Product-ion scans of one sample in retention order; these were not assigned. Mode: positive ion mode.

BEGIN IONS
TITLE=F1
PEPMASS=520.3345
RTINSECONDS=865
89.058 85
133.086 70
199.133 47
221.137 37
226.952 50
277.216 45
326.208 44
455.262 42
503.307 45
520.337 100
END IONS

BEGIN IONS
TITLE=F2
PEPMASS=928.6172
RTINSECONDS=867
233.189 12
234.195 8
277.214 19
317.884 8
321.244 13
757.466 30
758.480 8
759.477 7
911.579 7
928.620 100
END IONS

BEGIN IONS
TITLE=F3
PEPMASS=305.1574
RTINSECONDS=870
80.949 2
156.813 2
168.038 3
263.012 2
265.066 3
303.144 11
305.157 100
END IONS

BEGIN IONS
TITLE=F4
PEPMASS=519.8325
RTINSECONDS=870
89.060 42
121.061 35
133.085 100
177.110 56
503.312 48
508.842 63
511.314 62
511.817 38
517.363 47
519.829 43
END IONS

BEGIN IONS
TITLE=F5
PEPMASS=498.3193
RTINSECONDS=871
89.060 9
133.087 5
226.951 20
430.763 7
433.239 9
489.305 6
495.275 12
495.319 100
496.324 24
498.321 6
END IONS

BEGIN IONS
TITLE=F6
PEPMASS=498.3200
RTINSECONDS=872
89.061 9
226.951 26
232.131 8
430.759 9
433.739 10
489.316 11
494.315 7
495.257 12
495.320 100
496.322 28
END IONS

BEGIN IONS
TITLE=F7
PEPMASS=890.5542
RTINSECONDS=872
216.924 5
226.950 6
278.218 6
463.244 5
639.359 7
757.472 6
758.480 7
886.603 11
887.587 11
890.555 100
END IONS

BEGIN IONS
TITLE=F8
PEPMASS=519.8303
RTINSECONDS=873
89.060 48
133.087 100
177.113 80
277.219 42
452.775 38
453.280 42
503.298 75
508.835 55
509.334 46
512.321 50
END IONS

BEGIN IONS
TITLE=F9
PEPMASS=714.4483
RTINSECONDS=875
199.097 2
215.093 2
271.151 3
287.146 4
375.206 2
463.257 3
642.354 2
710.496 2
711.498 3
714.449 100
END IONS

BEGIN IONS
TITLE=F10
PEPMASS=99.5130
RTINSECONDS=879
74.938 4
88.005 35
89.004 14
95.921 4
96.920 6
97.011 100
97.042 4
98.007 19
END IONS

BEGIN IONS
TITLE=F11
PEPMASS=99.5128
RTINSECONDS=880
84.996 3
87.005 2
88.005 34
89.002 10
97.009 100
97.034 3
98.008 23
END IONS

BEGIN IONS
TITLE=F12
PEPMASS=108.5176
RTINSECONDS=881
87.005 22
89.006 11
94.012 10
95.015 19
96.024 22
97.010 27
98.012 100
105.028 16
106.014 51
107.015 9
END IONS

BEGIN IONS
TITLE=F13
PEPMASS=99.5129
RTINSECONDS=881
79.008 2
79.995 3
88.006 23
89.002 12
97.010 100
97.104 3
98.006 27
END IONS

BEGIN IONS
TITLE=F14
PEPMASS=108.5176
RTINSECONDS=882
78.000 15
86.007 22
87.003 99
88.004 27
96.010 100
97.009 14
98.023 37
99.012 12
100.011 12
106.012 11
END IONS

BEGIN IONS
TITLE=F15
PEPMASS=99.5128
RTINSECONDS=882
79.004 7
87.005 40
88.004 52
89.003 11
96.010 44
97.010 100
98.006 15
END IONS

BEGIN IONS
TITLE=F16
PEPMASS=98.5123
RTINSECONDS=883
87.004 100
87.991 3
88.005 19
88.023 3
89.004 3
90.951 3
92.948 3
95.015 3
96.010 90
97.010 47
END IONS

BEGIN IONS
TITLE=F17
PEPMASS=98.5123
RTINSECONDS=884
77.999 3
86.007 3
87.005 87
87.073 2
88.008 5
88.023 3
90.948 5
95.011 9
96.010 100
97.009 30
END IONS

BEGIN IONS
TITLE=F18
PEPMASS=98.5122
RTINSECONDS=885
77.959 2
77.998 8
86.005 3
87.004 93
87.988 3
88.005 7
90.947 11
96.009 100
97.011 25
END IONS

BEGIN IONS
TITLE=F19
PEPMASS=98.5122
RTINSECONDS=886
77.998 3
86.007 3
87.005 100
88.004 3
90.946 7
95.007 4
96.010 72
97.010 20
END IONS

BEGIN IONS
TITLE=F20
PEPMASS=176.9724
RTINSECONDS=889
84.959 27
128.948 22
131.005 26
146.958 38
153.956 24
154.977 20
158.960 32
159.968 21
167.022 100
176.974 30
END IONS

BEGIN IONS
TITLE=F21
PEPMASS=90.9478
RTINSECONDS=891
79.018 18
87.004 36
87.066 10
88.007 40
88.024 100
88.904 7
90.944 13
END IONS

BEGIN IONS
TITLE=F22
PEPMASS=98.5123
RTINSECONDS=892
78.000 4
87.005 90
90.948 7
95.012 3
96.009 100
97.009 6
END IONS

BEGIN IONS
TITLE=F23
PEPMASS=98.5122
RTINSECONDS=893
78.001 7
87.004 100
87.089 3
90.948 6
96.010 79
97.009 5
END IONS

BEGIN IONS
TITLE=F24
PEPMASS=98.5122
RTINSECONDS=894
77.999 4
86.008 4
87.005 98
88.006 3
88.953 3
90.947 6
95.012 4
96.009 100
97.010 4
END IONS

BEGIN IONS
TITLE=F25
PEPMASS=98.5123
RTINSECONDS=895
77.999 6
86.005 4
87.005 100
88.008 5
88.022 2
90.947 3
95.012 4
96.009 93
97.009 5
END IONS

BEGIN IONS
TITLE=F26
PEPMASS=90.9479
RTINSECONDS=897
78.000 14
79.018 15
87.005 100
88.004 31
88.024 15
88.058 7
89.003 29
90.946 26
END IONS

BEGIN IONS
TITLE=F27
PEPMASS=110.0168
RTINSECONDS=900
86.010 21
87.005 100
90.937 10
90.951 15
96.010 47
98.010 12
99.012 7
99.921 5
99.949 15
108.022 11
END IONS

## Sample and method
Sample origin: Citrus sinensis
Acquired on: maXis 4G
Sample: material: leaf; extract: ethanol (100%)
Data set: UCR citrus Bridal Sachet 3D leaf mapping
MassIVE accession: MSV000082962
